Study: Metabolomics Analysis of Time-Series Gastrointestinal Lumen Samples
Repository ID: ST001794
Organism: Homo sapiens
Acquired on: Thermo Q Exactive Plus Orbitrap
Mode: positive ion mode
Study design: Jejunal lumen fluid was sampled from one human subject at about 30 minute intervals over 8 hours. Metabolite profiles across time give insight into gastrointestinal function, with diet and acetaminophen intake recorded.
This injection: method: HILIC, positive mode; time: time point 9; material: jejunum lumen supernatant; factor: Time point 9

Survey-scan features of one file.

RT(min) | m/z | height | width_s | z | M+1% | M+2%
5.70 | 412.1823 | 3.5e5 | 3 | - | - | -
5.70 | 103.9558 | 2.4e5 | 44 | - | - | -
5.70 | 180.0884 | 2.3e5 | 3 | - | - | -
5.70 | 120.0811 | 2.3e5 | 3 | - | - | -
5.70 | 210.1132 | 2.2e5 | 9 | - | - | -
5.70 | 182.0818 | 1.9e5 | 9 | - | - | -
5.71 | 337.2244 | 2.1e5 | 3 | - | - | -
5.71 | 301.1532 | 1.8e5 | 3 | - | - | -
5.71 | 247.1447 | 4.3e5 | 3 | - | - | -
5.72 | 127.0730 | 3.5e5 | 3 | - | - | -
5.73 | 111.0636 | 1.1e6 | 2 | - | - | -
5.73 | 288.1239 | 9.2e5 | 3 | 1 | 13 | -
5.73 | 431.3853 | 3.6e5 | 38 | - | - | -
5.73 | 574.3610 | 2.2e5 | 3 | - | - | -
5.74 | 464.3018 | 2.1e6 | 5 | 1 | 32 | -
5.74 | 556.3319 | 1.8e6 | 2 | 1 | 37 | -
5.74 | 139.0255 | 3.8e5 | 19 | - | - | -
5.74 | 578.3137 | 3.2e5 | 2 | - | - | -
5.74 | 538.3215 | 2.4e5 | 2 | - | - | -
5.75 | 102.1280 | 1.1e6 | 3 | - | - | -
5.75 | 196.0975 | 7.1e5 | 5 | 1 | 6 | -
5.75 | 127.0393 | 2.3e5 | 3 | - | - | -
5.75 | 418.2630 | 2.1e5 | 4 | - | - | -
5.75 | 156.0520 | 2.0e5 | 12 | - | - | -
5.76 | 352.1612 | 1.2e6 | 4 | 1 | 16 | 6
5.76 | 154.0867 | 8.6e5 | 5 | 1 | 11 | -
5.76 | 509.3601 | 6.4e5 | 5 | - | - | -
5.76 | 245.0597 | 5.7e5 | 5 | - | - | -
5.76 | 275.1110 | 4.9e5 | 3 | - | - | -
5.76 | 329.0852 | 4.7e5 | 3 | - | - | -
5.76 | 298.1869 | 4.6e5 | 3 | - | - | -
5.76 | 324.1298 | 4.5e5 | 4 | 1 | 8 | -
5.76 | 486.2838 | 3.9e5 | 5 | 1 | 28 | -
5.76 | 290.1178 | 3.0e5 | 5 | 1 | 10 | -
5.76 | 270.1558 | 2.6e5 | 3 | - | - | -
5.76 | 204.0873 | 2.6e5 | 4 | - | - | -
5.76 | 253.1290 | 2.3e5 | 3 | - | - | -
5.77 | 528.3004 | 1.2e6 | 3 | 1 | 28 | -
5.77 | 88.1123 | 1.0e6 | 10 | - | - | -
5.77 | 481.3281 | 8.1e5 | 3 | - | - | -
5.77 | 214.0301 | 5.5e5 | 8 | - | - | -
5.77 | 531.3115 | 3.0e5 | 2 | - | - | -
5.77 | 214.0711 | 2.8e5 | 29 | - | - | -
5.77 | 222.1132 | 2.5e5 | 8 | - | - | -
5.77 | 446.2912 | 2.3e5 | 3 | 1 | 14 | -
5.77 | 508.3395 | 1.9e5 | 5 | 1 | 28 | -
5.78 | 85.1324 | 1.7e6 | 3 | - | - | -
5.78 | 462.3225 | 4.5e5 | 3 | 1 | 32 | -
5.78 | 337.2244 | 3.3e5 | 2 | - | - | -
5.78 | 195.1580 | 2.3e5 | 44 | - | - | -
5.78 | 522.3557 | 2.0e5 | 5 | - | - | -
5.79 | 480.3333 | 3.4e5 | 4 | - | - | -
5.79 | 301.1534 | 3.4e5 | 2 | - | - | -
5.79 | 120.0811 | 3.2e5 | 3 | - | - | -
5.79 | 110.0634 | 2.1e5 | 5 | - | - | -
5.79 | 90.0916 | 5.7e5 | 1 | - | - | -
5.79 | 382.1993 | 2.7e5 | 3 | - | - | -
5.79 | 243.1344 | 2.4e5 | 4 | - | - | -
5.80 | 74.0966 | 1.7e6 | 7 | - | - | -
5.80 | 214.0362 | 4.1e5 | 6 | - | - | -
5.81 | 501.3369 | 1.2e6 | 2 | 1 | 27 | -
5.81 | 90.0916 | 1.1e6 | 2 | - | - | -
5.81 | 482.3257 | 9.2e5 | 2 | - | - | -
5.81 | 483.3269 | 8.2e5 | 2 | 1 | 27 | -
5.81 | 627.3883 | 5.8e5 | 3 | 1 | 38 | -
5.81 | 484.3103 | 4.3e5 | 2 | 1 | 30 | -
5.81 | 579.2785 | 4.1e5 | 2 | 1 | 49 | -
5.82 | 77.0388 | 1.6e6 | 10 | - | - | -
5.82 | 390.2035 | 1.1e6 | 2 | 1 | 22 | -
5.82 | 102.1280 | 1.0e6 | 3 | - | - | -
5.82 | 271.1297 | 8.3e5 | 3 | 1 | 12 | -
5.82 | 312.1299 | 7.9e5 | 4 | 1 | 8 | -
5.82 | 214.0327 | 6.4e5 | 15 | 1 | 12 | -
5.82 | 238.1079 | 2.6e5 | 4 | - | - | -
5.82 | 340.1613 | 5.9e5 | 3 | - | - | -
5.82 | 95.0494 | 4.9e5 | 30 | - | - | -
5.82 | 480.3098 | 4.4e5 | 2 | - | - | -
5.83 | 497.2747 | 4.9e5 | 2 | - | - | -
5.83 | 60.0641 | 4.9e5 | 20 | - | - | -
5.83 | 533.3462 | 4.7e5 | 3 | 1 | 32 | -
5.83 | 165.1027 | 4.6e5 | 3 | - | - | -
5.83 | 317.0854 | 3.1e5 | 4 | - | - | -
5.84 | 702.4203 | 2.3e5 | 2 | - | - | -
5.84 | 105.0450 | 2.2e5 | 34 | - | - | -
5.85 | 144.9826 | 1.8e6 | 29 | 1 | 6 | 46
5.85 | 130.0978 | 8.5e5 | 2 | - | - | -
5.85 | 118.0865 | 6.5e5 | 4 | - | - | -
5.85 | 528.3195 | 4.4e5 | 3 | 1 | 29 | -
5.86 | 77.0388 | 1.8e6 | 5 | - | - | -
5.86 | 88.1123 | 9.0e5 | 3 | - | - | -
5.86 | 220.1196 | 3.5e5 | 3 | - | - | -
5.86 | 208.0973 | 3.4e5 | 5 | - | - | -
5.87 | 376.2128 | 1.1e6 | 2 | 1 | 26 | -
5.87 | 102.1280 | 9.5e5 | 3 | - | - | -
5.87 | 260.1614 | 5.4e5 | 2 | - | - | -
5.87 | 214.1503 | 5.0e5 | 4 | 1 | 7 | -
5.87 | 628.3146 | 4.7e5 | 2 | 1 | 28 | -
5.87 | 488.2768 | 3.4e5 | 3 | - | - | -
5.87 | 100.0508 | 2.5e5 | 3 | - | - | -
5.87 | 74.0966 | 1.8e6 | 3 | - | - | -
